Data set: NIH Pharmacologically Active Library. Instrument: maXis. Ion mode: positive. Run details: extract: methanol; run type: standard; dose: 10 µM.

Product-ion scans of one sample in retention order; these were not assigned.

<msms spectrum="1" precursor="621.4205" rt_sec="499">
<mz>621.4176 619.8717 619.5397 619.4543 619.3642 618.4271 615.1335 585.3998 582.1394 577.1989 544.4674 533.3417 509.2360 481.2721 462.3418 459.2571 442.7353 402.2738 346.2322 341.3645 333.1334 282.2736 269.1347 199.1226 157.1048 136.1063 124.0911 123.1021</mz>
<ab>100 24 14 14 24 31 15 14 18 21 14 15 15 15 18 15 16 14 15 15 24 18 14 15 15 23 15 18</ab>
</msms>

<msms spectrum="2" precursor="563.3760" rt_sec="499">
<mz>563.3744 561.4657 561.3746 560.3721 559.4443 558.1975 546.5128 526.3187 525.3035 521.3109 509.9729 481.2590 442.8735 366.1425 360.1914 344.1540 311.2686 295.2364 275.1035 272.1273 256.2579 232.1360 179.1852 171.1149 151.1452 140.0800 123.1153 106.0407</mz>
<ab>100 11 22 12 13 10 10 10 23 11 14 11 17 12 13 16 11 13 11 12 9 9 11 11 10 9 11 10</ab>
</msms>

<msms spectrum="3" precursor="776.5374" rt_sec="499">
<mz>697.1289 675.4702 664.4500 663.4506 609.4040 608.3946 607.3918 552.3395 551.3316 497.2657 496.2747 495.2617 449.7398 447.2656 442.3961 440.2028 439.2012 383.1360 327.0766 250.8354 215.1290 210.2122 200.1181 119.0875 118.0905 116.1047 114.0883 109.0755</mz>
<ab>18 18 20 56 32 56 75 36 50 25 25 100 23 20 17 56 73 24 38 19 18 18 16 17 19 22 49 17</ab>
</msms>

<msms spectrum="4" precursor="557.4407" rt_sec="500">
<mz>557.4388 555.8349 555.4592 555.3311 555.2954 554.8766 554.3821 517.3403 514.3964 491.7556 473.3410 455.0443 452.1830 409.2459 389.1939 368.3013 304.1604 273.1824 244.1351 221.0516 213.1021 192.1742 187.1527 183.2093 183.0234 159.1145 155.1030 107.1072</mz>
<ab>100 10 12 8 8 13 9 10 9 10 10 9 8 10 9 10 8 10 8 9 10 9 10 8 9 12 10 9</ab>
</msms>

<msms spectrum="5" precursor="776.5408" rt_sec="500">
<mz>762.5009 745.8250 664.5126 664.4531 664.4196 663.4379 608.3915 607.3869 574.8250 552.3265 551.6431 551.3302 536.3015 496.2699 495.2650 479.8412 448.7718 440.2008 439.2026 383.1440 175.0373 135.1190 116.1048 115.1010 114.0918 113.0671 110.0835 109.0834</mz>
<ab>20 20 18 29 18 34 76 65 18 38 19 87 18 45 100 19 19 30 64 19 23 21 18 19 71 20 21 19</ab>
</msms>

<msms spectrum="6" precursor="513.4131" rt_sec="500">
<mz>513.4128 511.3868 510.8283 510.4856 471.2605 470.3665 441.2500 379.8029 366.8932 332.1716 331.8271 287.1736 264.1784 239.9672 229.9669 229.7979 196.8626 195.1128 190.8906 186.1358 160.9651 157.0974 152.9639 137.1370 125.1332 116.0531 109.0709 107.0866</mz>
<ab>100 20 13 10 9 14 13 9 11 12 8 9 10 9 10 10 11 10 11 10 13 10 8 14 14 10 9 9</ab>
</msms>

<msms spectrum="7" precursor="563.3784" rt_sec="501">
<mz>563.3772 561.5182 561.3749 560.7352 560.4524 540.5133 536.0526 527.3100 526.3370 525.3047 521.3580 503.9635 486.3681 462.9242 399.8545 393.1607 391.2450 372.2768 369.2224 337.1013 311.3179 282.2737 275.1960 197.1196 178.2167 130.1611 99.1193 97.1084</mz>
<ab>100 13 56 13 15 11 17 12 17 30 11 14 11 18 14 11 17 17 12 14 14 29 15 16 15 13 11 16</ab>
</msms>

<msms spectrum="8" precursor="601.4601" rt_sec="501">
<mz>601.4647 599.5227 599.3998 599.3608 599.3062 598.3815 569.3790 561.4329 558.5175 556.3559 540.3144 517.3619 515.3448 466.0211 446.2981 410.7733 404.6767 393.2159 387.2672 373.1644 369.2645 359.2289 348.8333 328.1587 217.1481 191.1684 185.1134 133.0976</mz>
<ab>100 31 28 22 19 27 25 21 23 36 17 21 18 17 24 16 17 21 18 21 38 22 19 30 22 22 16 16</ab>
</msms>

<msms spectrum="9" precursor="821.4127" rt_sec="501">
<mz>818.5211 817.5026 783.5175 774.1526 688.4487 687.4350 686.4400 685.4327 555.3798 403.7603 171.0524 164.1409 164.1191 163.1212 162.1516 162.1269 161.1055 160.1118 160.0750 159.0997 158.0961 157.0820 155.1626 145.9662 145.0874 70.8966 61.0671 55.0793</mz>
<ab>14 14 13 19 15 31 49 65 17 12 12 12 14 15 20 21 54 19 13 25 100 13 13 12 13 16 14 12</ab>
</msms>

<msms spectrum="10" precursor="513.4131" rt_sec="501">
<mz>513.4122 511.3407 510.5174 496.2770 472.2551 458.2856 456.4213 377.3170 351.3211 326.2925 317.1714 286.2571 280.7378 269.1840 266.0485 229.9792 215.9445 215.0271 207.0874 203.1792 201.1332 197.8862 184.1211 154.1305 129.9814 121.1034 112.8615 109.1063</mz>
<ab>100 9 8 11 12 11 9 8 10 10 11 9 8 8 8 8 9 9 8 9 15 8 10 10 9 8 9 8</ab>
</msms>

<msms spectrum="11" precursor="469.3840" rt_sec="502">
<mz>469.3872 467.8278 467.3028 427.2880 424.2548 384.3081 359.3235 355.0728 353.3011 327.2964 326.2206 322.2140 317.1749 312.2881 307.2124 306.2643 292.0376 271.0551 253.1959 252.0824 246.3014 223.1161 207.0931 202.1195 187.1066 187.0793 183.1259 117.0655</mz>
<ab>100 17 10 12 12 11 11 12 15 11 14 12 11 12 14 11 10 12 10 10 14 12 13 16 13 12 11 12</ab>
</msms>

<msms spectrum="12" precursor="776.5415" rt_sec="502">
<mz>773.5838 773.5068 664.4499 663.4501 608.3894 607.3900 553.3230 552.3316 551.3326 533.6594 503.3654 497.2425 496.2721 495.9445 495.2697 473.3890 440.2113 439.1993 415.2310 399.8428 384.1646 383.1448 382.0990 363.1783 150.0877 114.0919 113.0689 100.0788</mz>
<ab>27 24 32 45 20 78 25 30 71 18 19 18 28 18 100 20 27 75 23 18 20 26 22 19 24 20 20 22</ab>
</msms>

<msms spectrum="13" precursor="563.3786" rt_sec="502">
<mz>563.3744 561.4009 560.8676 560.3881 524.4350 523.3735 506.2810 484.3602 455.4693 429.2627 381.2280 359.2141 344.3279 321.1859 300.2336 291.2253 275.9793 263.1476 241.0075 233.2323 229.1921 175.1480 158.9640 155.0685 142.9426 136.1042 116.0169 95.0794</mz>
<ab>100 50 17 17 15 18 16 16 19 18 16 15 20 18 21 20 13 13 15 15 15 18 14 15 20 14 16 13</ab>
</msms>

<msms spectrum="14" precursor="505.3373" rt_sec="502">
<mz>505.3393 503.4323 502.3810 470.4964 467.3372 466.7307 466.3223 465.3042 463.2890 410.2574 375.2939 333.8171 293.1202 288.1393 275.9000 275.1467 262.8152 251.9971 249.2086 244.0886 243.1225 216.0995 188.1507 184.8889 177.1662 147.0552 125.0888 109.0980</mz>
<ab>100 13 15 14 15 15 14 17 14 12 14 13 14 18 19 13 15 13 13 12 18 12 18 14 16 17 13 19</ab>
</msms>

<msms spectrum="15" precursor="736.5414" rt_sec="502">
<mz>734.9617 734.5381 733.5309 733.4342 713.4625 691.9106 686.4296 663.4413 663.3234 650.4482 631.2971 608.3975 607.3916 599.4246 561.3390 551.3224 520.1819 510.3331 496.2717 495.2585 432.2783 409.2663 303.9246 281.1949 243.9394 192.9449 185.0405 159.1146</mz>
<ab>45 60 100 75 37 45 43 47 52 37 48 44 65 38 49 65 41 38 37 47 43 61 43 51 39 47 37 42</ab>
</msms>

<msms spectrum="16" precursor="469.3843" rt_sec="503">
<mz>469.3816 467.5399 439.8847 428.3070 417.2536 409.7944 399.2783 390.6711 345.1967 344.3947 335.2226 333.2322 322.1858 311.2657 309.2149 291.3003 287.8221 287.1780 277.1911 242.2794 237.0445 218.0557 215.1674 207.8875 159.1206 109.1002 104.9717 99.1155</mz>
<ab>100 21 21 28 23 21 20 23 23 22 22 22 21 18 18 18 22 23 21 28 20 26 19 20 20 20 20 22</ab>
</msms>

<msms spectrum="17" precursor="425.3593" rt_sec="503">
<mz>425.3576 423.3456 412.3649 408.2728 393.3384 377.2556 376.1662 375.2018 368.3898 342.0533 338.2247 329.1754 325.9874 305.1336 297.2445 287.6870 285.2548 272.1213 270.2237 245.1660 203.1766 202.1084 184.1105 164.1093 148.0719 114.0935 101.1410 98.1016</mz>
<ab>100 14 14 13 13 12 15 11 13 16 15 17 13 12 16 17 13 16 13 14 16 18 14 13 19 17 13 14</ab>
</msms>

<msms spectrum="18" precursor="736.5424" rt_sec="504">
<mz>734.5294 734.4661 733.5424 732.9889 717.6213 700.4609 683.4612 671.4480 662.4427 650.4641 611.4726 595.2515 570.5964 564.3711 551.3263 536.2932 512.3094 511.2693 510.2887 439.1928 402.1948 371.3410 344.7938 239.0928 219.0650 184.8901 183.0588 142.1159</mz>
<ab>68 65 100 59 58 77 59 71 61 58 61 70 98 67 100 62 62 68 65 58 73 65 64 59 62 56 59 62</ab>
</msms>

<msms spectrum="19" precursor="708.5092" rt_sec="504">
<mz>706.6904 706.4841 706.3995 705.5250 670.4683 669.4649 617.3879 609.3336 608.3646 607.3945 607.3552 552.3251 551.3358 527.2379 496.2610 495.2652 488.3286 429.2879 383.1701 383.1364 380.7467 369.1696 361.1371 309.1555 307.1010 304.6923 200.0988 131.0666</mz>
<ab>36 58 35 33 45 32 42 38 40 100 61 32 72 33 93 92 38 34 47 31 35 31 35 35 36 35 35 35</ab>
</msms>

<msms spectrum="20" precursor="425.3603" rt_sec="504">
<mz>423.3283 414.3635 412.3549 408.2977 407.2924 407.2153 393.2781 393.2629 392.2262 392.1867 391.2617 378.2377 377.3363 365.2712 351.2303 338.2171 299.1690 295.1884 295.1512 294.9153 293.1850 286.7389 237.1545 217.1834 187.1501 161.1345 142.0801 121.0636</mz>
<ab>100 8 8 11 20 7 7 16 8 9 29 7 7 8 11 7 8 7 7 7 8 8 7 8 7 8 7 7</ab>
</msms>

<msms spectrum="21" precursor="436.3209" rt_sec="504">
<mz>436.3188 434.2668 433.2802 423.2960 420.2882 414.3311 412.2553 406.2710 382.2780 381.2567 380.2578 380.1950 379.2367 365.2295 365.1495 364.2266 363.7094 359.7046 353.2150 351.2162 287.2784 276.2174 258.9575 238.8864 233.7816 220.7914 133.0770 115.0521</mz>
<ab>100 2 2 2 13 3 2 3 2 6 13 2 2 3 2 6 2 2 2 3 2 2 2 2 2 2 2 2</ab>
</msms>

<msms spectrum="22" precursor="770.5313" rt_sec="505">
<mz>768.8404 707.5259 608.3786 565.4254 551.3413 551.3118 551.2742 533.3698 527.7172 509.3354 459.0741 440.2725 439.2134 435.2878 333.1737 327.0804 303.1513 244.1695 219.1722 215.9269 164.1372 129.9896 115.0734 113.0625 109.0756 108.0801 108.0486 80.9088</mz>
<ab>25 19 22 19 17 19 18 20 25 24 17 24 22 21 22 21 18 19 19 18 17 22 23 26 50 100 24 18</ab>
</msms>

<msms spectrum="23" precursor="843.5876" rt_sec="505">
<mz>841.8307 822.2081 814.5784 813.5706 812.5641 758.5415 756.4944 755.5013 729.7263 728.5170 727.5184 702.4579 701.4763 685.4145 606.3984 593.4343 381.3329 346.1436 273.1365 259.0344 254.9249 243.1344 186.1196 186.0983 184.1191 180.1727 180.0830 179.1587</mz>
<ab>19 14 20 23 14 16 57 100 14 17 17 14 20 19 13 14 14 14 15 16 13 15 15 19 17 14 14 15</ab>
</msms>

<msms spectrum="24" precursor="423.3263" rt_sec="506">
<mz>423.3243 415.9651 408.3035 407.2923 394.2774 393.2818 391.2600 386.7973 378.2472 377.2588 371.2100 365.2480 353.1774 352.6622 337.2036 309.1735 298.9725 283.2744 276.1378 248.2636 233.1987 198.8868 158.9664 153.0106 150.0315 125.1288 107.0474 85.0807</mz>
<ab>100 3 13 27 8 7 11 3 4 5 3 5 4 7 3 5 3 3 4 4 3 4 3 3 4 3 4 3</ab>
</msms>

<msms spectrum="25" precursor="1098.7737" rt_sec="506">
<mz>686.4380 591.3817 579.2858 553.2805 495.8511 441.3838 441.1664 440.3599 439.3368 438.3200 437.3246 436.8086 436.3172 436.0602 435.3498 433.3048 422.1663 388.8433 334.0387 315.2670 308.8785 273.3074 265.9509 261.1913 250.3157 249.1393 160.0649 156.0215</mz>
<ab>7 4 4 3 4 5 4 4 4 9 25 4 100 5 10 3 5 3 4 5 4 5 4 5 4 5 4 4</ab>
</msms>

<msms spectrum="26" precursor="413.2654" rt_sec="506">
<mz>411.3292 411.1647 410.3297 398.3674 397.1329 373.7144 354.2217 338.1912 322.2102 314.2818 311.2757 297.0861 284.2165 269.2066 260.1341 244.1600 218.2052 213.1398 212.1096 210.1026 198.1213 189.1566 151.1061 148.1069 121.1073 117.0697 107.9678 93.0832</mz>
<ab>69 78 65 76 74 69 70 80 65 96 76 100 70 69 74 83 87 89 70 81 72 78 63 87 72 96 65 65</ab>
</msms>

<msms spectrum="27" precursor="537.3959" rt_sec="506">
<mz>537.3915 535.3892 535.3309 496.3729 494.3611 484.4431 374.3765 352.1831 337.6972 303.8272 302.0709 299.0642 287.1635 283.0518 282.2807 282.0410 281.0539 268.2083 254.2451 253.1894 250.1551 240.0891 171.1956 149.1357 147.0768 129.9931 107.0886 95.0832</mz>
<ab>66 58 52 51 57 37 38 41 40 38 67 55 38 46 93 71 100 37 38 53 43 37 52 39 42 45 45 43</ab>
</msms>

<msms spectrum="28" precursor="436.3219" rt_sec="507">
<mz>436.3195 433.3214 433.2841 422.2959 421.2939 420.4341 420.2928 420.0751 406.2682 381.2517 380.2569 379.2206 362.2531 352.2155 351.2252 338.2058 327.3754 324.1889 309.9708 305.2374 294.1398 287.1669 285.8496 203.1734 185.8887 161.0839 100.0727 99.9832</mz>
<ab>100 4 4 4 5 4 21 5 6 4 13 4 4 4 10 4 4 4 4 6 4 5 4 4 4 4 7 6</ab>
</msms>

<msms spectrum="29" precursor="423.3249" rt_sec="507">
<mz>421.2344 420.3770 408.2841 407.2879 394.7764 394.2625 392.2593 391.2636 385.1511 377.2442 370.2251 365.2269 345.6585 322.2102 310.1809 294.1364 288.1526 283.1941 241.1062 231.1828 215.1174 189.1512 179.0121 155.8351 146.0552 131.0892 121.1007 45.0559</mz>
<ab>50 45 85 100 47 44 95 56 48 42 57 42 49 48 43 44 42 43 47 53 42 43 48 46 50 42 45 45</ab>
</msms>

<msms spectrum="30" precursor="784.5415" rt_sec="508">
<mz>781.5332 608.3903 607.3892 607.2609 579.3337 552.3399 551.3272 507.3874 499.9280 496.2783 495.2655 439.2064 383.1384 370.0681 317.9834 311.1844 280.2576 265.9639 257.2147 241.2175 226.9406 221.9669 124.0872 123.8607 123.0957 122.0953 120.0757 107.0680</mz>
<ab>21 22 25 20 16 36 33 19 17 26 20 20 17 15 15 19 20 17 17 20 16 22 25 21 49 100 15 18</ab>
</msms>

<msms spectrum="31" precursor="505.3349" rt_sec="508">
<mz>505.3293 503.8206 503.3869 503.3276 502.3965 465.3117 459.2871 395.7815 394.3376 385.3777 378.2878 373.1952 351.7090 344.2981 319.2588 310.8089 299.8404 276.8925 271.2187 266.1554 221.1345 220.0496 201.1415 197.9756 184.8888 177.1025 135.1190 121.0985</mz>
<ab>100 26 26 32 34 37 23 27 32 24 24 25 24 25 24 21 27 29 23 21 24 32 28 24 21 32 28 33</ab>
</msms>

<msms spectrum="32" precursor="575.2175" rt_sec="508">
<mz>575.2136 573.5091 573.4153 573.3790 573.3401 573.2178 572.8842 572.3281 572.2204 536.3104 509.8347 453.3262 444.1284 345.2514 343.3163 330.9990 330.9731 325.0243 310.9491 295.1338 293.1301 286.2097 241.9382 227.1864 175.1294 123.1175 122.1037 90.9733</mz>
<ab>100 9 16 9 7 41 7 7 28 6 7 7 7 7 7 7 10 8 7 7 7 7 7 7 7 6 6 7</ab>
</msms>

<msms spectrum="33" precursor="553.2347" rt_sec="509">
<mz>551.6332 551.4262 551.3425 550.6074 463.3094 442.1104 441.1027 440.1059 439.1042 387.0560 385.0484 383.2159 383.0470 382.0521 329.9859 328.9840 327.9801 326.9778 325.9838 274.9814 252.9541 234.9502 233.0357 232.9422 228.1324 176.2268 148.1214 147.1147</mz>
<ab>26 23 35 25 21 29 61 31 36 28 56 20 63 26 32 100 23 38 28 23 30 34 32 21 22 25 21 29</ab>
</msms>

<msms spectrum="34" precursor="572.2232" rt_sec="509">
<mz>572.2151 570.4760 569.9012 569.4599 532.6064 531.4495 531.3669 497.1821 443.1166 442.1069 441.1092 430.6613 385.0474 369.9646 355.9431 328.9828 293.1233 280.3008 268.9388 235.0563 232.9453 216.9339 158.1168 135.1166 122.0971 121.0722 120.9890 112.1141</mz>
<ab>90 35 14 28 16 16 16 23 30 54 100 17 68 18 15 28 15 14 18 18 17 16 14 14 17 14 16 14</ab>
</msms>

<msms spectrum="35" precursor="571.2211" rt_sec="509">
<mz>571.2198 569.4731 569.3715 568.4725 568.3391 552.3443 513.3990 497.4211 497.1697 492.4485 443.1068 442.1120 441.1053 440.1184 439.1073 409.1450 387.0401 386.0374 385.0466 383.0450 329.9913 328.9798 326.9769 283.2241 176.8694 174.9398 172.1291 124.0911</mz>
<ab>69 18 15 26 15 16 17 14 17 16 18 36 100 20 34 15 27 19 37 26 14 57 24 15 15 14 15 16</ab>
</msms>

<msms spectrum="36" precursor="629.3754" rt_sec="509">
<mz>627.5413 626.3928 608.5905 602.4000 598.3572 593.3724 589.4378 563.3659 529.4234 527.7441 497.2613 493.2085 468.3181 455.1672 443.1248 440.1092 387.0281 384.0463 375.2202 372.2881 333.2751 326.9720 302.0327 244.1568 242.8554 224.8226 157.1397 93.9743</mz>
<ab>100 64 57 57 69 60 60 81 60 66 60 61 88 84 63 60 66 60 63 58 67 61 58 60 69 57 58 72</ab>
</msms>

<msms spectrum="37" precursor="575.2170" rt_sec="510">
<mz>575.2126 573.5040 573.4362 573.3954 573.2091 572.3344 572.2157 554.4099 551.3625 539.8101 538.5299 536.3809 505.2593 486.0564 458.0508 436.6588 326.1377 301.2170 272.2226 253.1482 252.1833 235.0716 234.1814 148.1141 135.1097 135.0773 133.1022 117.9521</mz>
<ab>100 27 16 20 65 14 33 15 17 15 14 14 14 14 14 14 15 16 16 17 14 15 15 17 14 14 14 17</ab>
</msms>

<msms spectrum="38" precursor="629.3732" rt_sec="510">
<mz>629.3729 627.5447 627.4468 626.9084 626.8536 626.5284 626.4092 626.2906 601.8434 575.2035 568.6144 563.3680 513.4668 453.2995 434.8183 387.3964 384.1517 383.3018 376.3739 363.2803 360.2141 358.3580 324.9813 205.0842 191.1808 190.1598 186.0923 106.0674</mz>
<ab>100 12 7 8 7 11 11 9 7 8 9 9 7 8 10 8 7 9 7 7 7 9 9 8 12 7 8 9</ab>
</msms>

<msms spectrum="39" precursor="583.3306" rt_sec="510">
<mz>583.3267 581.4764 581.3626 581.2642 580.8052 553.8610 545.2712 516.2894 508.3158 485.3721 450.1958 449.6977 446.2686 404.2443 372.4457 361.7380 289.2110 278.8665 255.1662 246.1731 244.1848 240.8559 213.1630 189.1128 155.0634 130.0203 123.1153 107.0813</mz>
<ab>100 15 11 13 9 11 9 9 9 10 11 8 11 8 10 10 8 12 8 8 8 8 8 9 9 8 9 9</ab>
</msms>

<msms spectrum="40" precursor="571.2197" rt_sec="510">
<mz>569.4720 568.4727 568.4309 553.4724 455.3414 440.1218 400.2405 398.1131 385.0589 364.2526 347.1819 333.2005 268.1430 264.0716 257.2197 251.1413 211.1685 205.1897 197.1112 187.1010 177.1104 170.8598 145.1042 137.1323 129.9840 123.0844 112.1105 107.0742</mz>
<ab>100 34 33 32 32 32 35 39 33 35 34 53 36 32 41 42 33 31 31 40 35 34 72 35 42 40 66 34</ab>
</msms>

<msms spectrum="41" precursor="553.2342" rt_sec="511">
<mz>551.6190 551.3520 550.6274 550.6151 550.3629 505.4614 487.1760 485.3634 472.0860 442.0990 441.1145 439.1157 424.3323 385.0341 383.0480 369.2128 328.9723 326.9860 325.9939 311.2945 281.0411 270.2755 252.2623 246.1731 216.9252 214.9597 162.1389 149.0919</mz>
<ab>39 100 89 74 47 36 40 36 35 63 53 52 47 35 60 44 52 44 38 62 44 34 39 42 35 36 35 35</ab>
</msms>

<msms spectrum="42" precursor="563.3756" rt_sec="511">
<mz>563.3683 561.4019 561.3453 560.4099 505.2792 483.4009 453.3051 450.6901 449.2245 417.2731 394.1699 393.1566 371.3019 357.2831 357.1382 338.0981 337.0946 323.6551 314.2500 302.2057 299.1204 291.2318 249.2461 229.1557 226.9465 214.1842 207.1187 149.0117</mz>
<ab>100 61 35 16 20 18 17 16 34 15 23 40 16 20 19 18 36 16 15 19 18 18 16 18 19 16 15 21</ab>
</msms>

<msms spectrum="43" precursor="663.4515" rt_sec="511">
<mz>661.4531 661.3932 609.1211 606.3929 577.4046 552.3374 551.3273 542.4816 514.4459 497.2864 496.2536 495.2625 494.9517 441.2165 440.1947 439.1980 414.2578 386.2259 385.1901 383.1381 344.2836 328.0723 298.2914 217.1627 190.1488 131.0823 115.0755 87.0285</mz>
<ab>34 23 15 16 16 24 52 15 15 14 20 100 16 15 26 60 15 14 15 40 15 18 16 14 16 16 15 22</ab>
</msms>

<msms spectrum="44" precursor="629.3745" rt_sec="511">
<mz>629.3732 627.6066 627.4164 627.3619 626.3781 625.3698 623.7781 621.5084 590.3950 587.3810 563.4344 503.4232 441.2125 416.1844 372.2385 359.0668 357.2061 356.7661 355.0727 308.9345 303.1373 253.0628 236.0798 232.1150 231.1940 145.9638 133.0816 119.0832</mz>
<ab>100 5 9 7 5 5 5 5 5 6 6 5 5 6 6 5 6 5 5 7 6 5 5 6 5 5 7 6</ab>
</msms>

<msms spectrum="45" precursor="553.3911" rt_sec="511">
<mz>553.3830 551.6653 551.3677 551.3377 550.6285 533.7512 512.7863 491.1248 467.7932 459.3384 457.2591 385.1747 369.2016 314.3313 298.3368 289.2923 282.9530 275.1697 267.0980 238.0104 226.0660 218.1142 213.1631 207.0242 179.1773 125.0598 123.0050 57.0209</mz>
<ab>100 13 30 18 34 10 11 10 12 12 10 11 19 11 14 11 12 10 10 11 10 14 10 11 11 15 10 14</ab>
</msms>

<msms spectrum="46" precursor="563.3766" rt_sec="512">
<mz>563.3739 561.3815 560.3980 547.3649 547.3184 523.3904 523.3516 521.2626 519.3740 505.2961 497.2394 450.2383 449.2464 449.2028 446.3150 337.0941 281.2929 251.1888 243.0697 223.1547 185.1379 179.9667 177.1662 173.1439 171.0837 157.1005 135.0057 122.0972</mz>
<ab>100 29 11 13 12 18 11 12 11 13 13 14 12 16 11 14 12 11 14 11 16 13 11 11 16 12 13 11</ab>
</msms>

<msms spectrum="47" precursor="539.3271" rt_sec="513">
<mz>539.3279 537.7961 537.4531 537.3920 537.2371 515.2908 499.2723 498.2787 497.2769 486.7942 482.8500 479.2704 442.2188 441.2188 427.1868 401.7274 386.1540 385.1436 302.0814 261.1528 251.0437 241.1929 211.7648 204.1761 173.0052 146.0649 122.0992 81.0521</mz>
<ab>19 4 7 5 5 5 6 45 100 4 5 4 9 30 4 4 4 7 4 5 5 4 4 4 4 4 12 4</ab>
</msms>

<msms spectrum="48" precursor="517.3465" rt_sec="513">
<mz>515.5348 515.4614 515.3488 514.4250 507.8316 474.3940 455.2908 413.4280 370.8766 363.1725 309.1165 308.1158 307.1063 268.2964 268.2051 253.0439 252.0474 251.0465 245.2342 230.1965 228.1687 192.0639 150.0999 129.0689 123.1154 98.0621 95.0464 68.9180</mz>
<ab>13 16 34 20 16 16 13 16 14 94 13 13 100 15 14 17 23 76 13 16 13 14 14 14 15 13 15 19</ab>
</msms>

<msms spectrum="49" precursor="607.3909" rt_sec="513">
<mz>605.4145 551.3335 547.3417 503.4680 496.2865 496.0242 495.2645 459.2404 443.2300 440.2024 439.2027 384.1478 383.1330 355.0638 328.0797 327.0725 326.8643 307.1029 306.1597 281.0486 251.0388 247.2299 226.9497 197.9897 184.8834 133.1115 129.9852 108.0815</mz>
<ab>68 32 29 29 32 26 100 27 31 43 63 56 57 49 33 80 27 41 26 26 31 27 28 33 30 30 28 34</ab>
</msms>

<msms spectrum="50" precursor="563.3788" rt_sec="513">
<mz>563.3784 561.8671 561.3938 542.5886 494.8104 476.4815 471.2693 464.4587 454.1109 453.3181 449.2285 434.9140 432.2327 429.2420 383.1852 371.8892 365.6744 363.1733 358.2376 345.6512 337.1015 308.1270 205.1984 205.1271 129.9830 117.0353 107.0722 104.9716</mz>
<ab>100 14 30 10 11 18 11 9 12 10 12 10 9 9 10 11 13 10 9 10 13 9 10 14 9 11 11 10</ab>
</msms>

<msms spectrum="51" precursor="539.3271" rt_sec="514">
<mz>537.4577 537.4048 537.3943 537.3415 537.2611 526.2872 514.5277 499.2802 498.2810 497.2788 497.1421 484.0187 442.2224 441.2180 441.0414 389.7115 385.1613 365.1786 357.1499 350.2849 285.0294 211.1051 200.1042 172.8717 164.0990 124.1090 111.0379 92.1103</mz>
<ab>6 6 5 10 5 5 4 5 36 100 4 4 15 31 4 4 5 5 4 5 4 4 4 5 4 4 4 4</ab>
</msms>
